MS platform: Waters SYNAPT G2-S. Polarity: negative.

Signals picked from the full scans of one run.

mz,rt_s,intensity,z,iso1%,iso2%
169.086,242,3.0e3,-,-,-
461.066,242,2.6e3,1,21,-
225.052,242,2.4e3,-,-,-
413.144,242,1.8e3,-,-,-
373.146,242,1.7e3,-,-,-
419.161,242,1.5e3,-,-,-
435.127,242,1.4e3,-,-,-
306.135,242,7.7e2,-,-,-
428.131,242,5.7e2,-,-,-
320.931,242,4.4e2,-,-,-
285.037,242,4.2e2,-,-,-
287.019,242,4.1e2,-,-,-
397.179,242,3.9e2,-,-,-
265.001,242,3.7e2,-,-,-
400.200,242,3.4e2,-,-,-
475.153,242,3.0e2,-,-,-
248.092,242,2.6e2,-,-,-
218.084,244,1.5e3,-,-,-
461.102,244,1.2e3,1,31,-
410.121,244,8.0e2,-,-,-
143.107,244,7.7e2,-,-,-
123.081,244,5.7e2,-,-,-
317.193,244,4.4e2,-,-,-
463.167,244,3.0e2,-,-,-
284.147,244,2.9e2,-,-,-
257.138,244,2.7e2,-,-,-
141.092,244,2.4e2,-,-,-
185.117,245,2.9e3,1,13,-
321.152,245,2.8e3,1,15,-
507.142,245,9.3e2,-,-,-
123.117,245,9.0e2,-,-,-
447.205,245,7.8e2,-,-,-
425.176,245,6.6e2,-,-,-
346.983,245,5.7e2,-,-,-
213.112,245,5.0e2,-,-,-
280.116,245,4.6e2,-,-,-
387.198,245,4.2e2,-,-,-
274.008,245,3.6e2,-,-,-
695.159,245,2.6e2,-,-,-
242.137,246,3.0e3,-,-,-
401.176,246,1.9e3,-,-,-
347.130,246,1.2e3,-,-,-
271.115,246,5.4e2,-,-,-
463.119,246,4.1e2,-,-,-
259.153,246,3.9e2,-,-,-
285.168,246,3.1e2,-,-,-
234.969,246,3.1e2,-,-,-
333.153,246,2.6e2,-,-,-
348.998,247,4.8e3,1,21,6
311.110,247,3.4e3,1,22,-
399.161,247,1.0e3,-,-,-
411.072,247,8.0e2,-,-,-
415.193,247,6.2e2,-,-,-
316.122,247,4.9e2,-,-,-
477.096,247,4.8e2,-,-,-
332.075,247,4.1e2,-,-,-
241.107,247,3.8e2,-,-,-
343.134,247,3.1e2,-,-,-
267.028,247,2.9e2,-,-,-
418.202,248,3.1e3,-,-,-
184.097,248,1.4e3,-,-,-
375.161,248,1.1e3,-,-,-
196.096,248,8.8e2,-,-,-
228.122,248,8.0e2,-,-,-
429.206,248,5.4e2,-,-,-
267.118,248,4.3e2,-,-,-
411.160,248,3.1e2,-,-,-
516.082,248,3.0e2,-,-,-
203.080,248,2.6e2,-,-,-
389.140,249,2.2e3,-,-,-
186.112,249,1.1e3,-,-,-
479.075,249,1.1e3,-,-,-
383.165,249,1.1e3,-,-,-
294.134,249,7.1e2,-,-,-
281.136,249,5.8e2,-,-,-
169.122,249,3.4e2,-,-,-
519.143,249,2.7e2,-,-,-
266.101,250,2.6e3,-,-,-
305.121,250,2.1e3,-,-,-
239.126,250,1.6e3,-,-,-
113.024,250,1.2e3,-,-,-
172.076,250,8.5e2,-,-,-
307.126,250,7.6e2,-,-,-
387.188,250,6.5e2,-,-,-
277.164,250,4.5e2,-,-,-
281.100,250,4.4e2,-,-,-
335.168,250,4.3e2,-,-,-
483.216,250,3.2e2,-,-,-
253.036,250,2.8e2,-,-,-
517.128,250,2.7e2,-,-,-
219.065,250,2.5e2,-,-,-
263.126,251,4.5e3,1,13,-
273.005,251,1.7e3,-,-,-
139.075,251,1.5e3,-,-,-
219.137,251,1.5e3,-,-,-
199.096,251,1.4e3,-,-,-
201.127,251,9.4e2,-,-,-
331.113,251,8.2e2,-,-,-
405.208,251,7.5e2,-,-,-
138.068,251,5.6e2,-,-,-
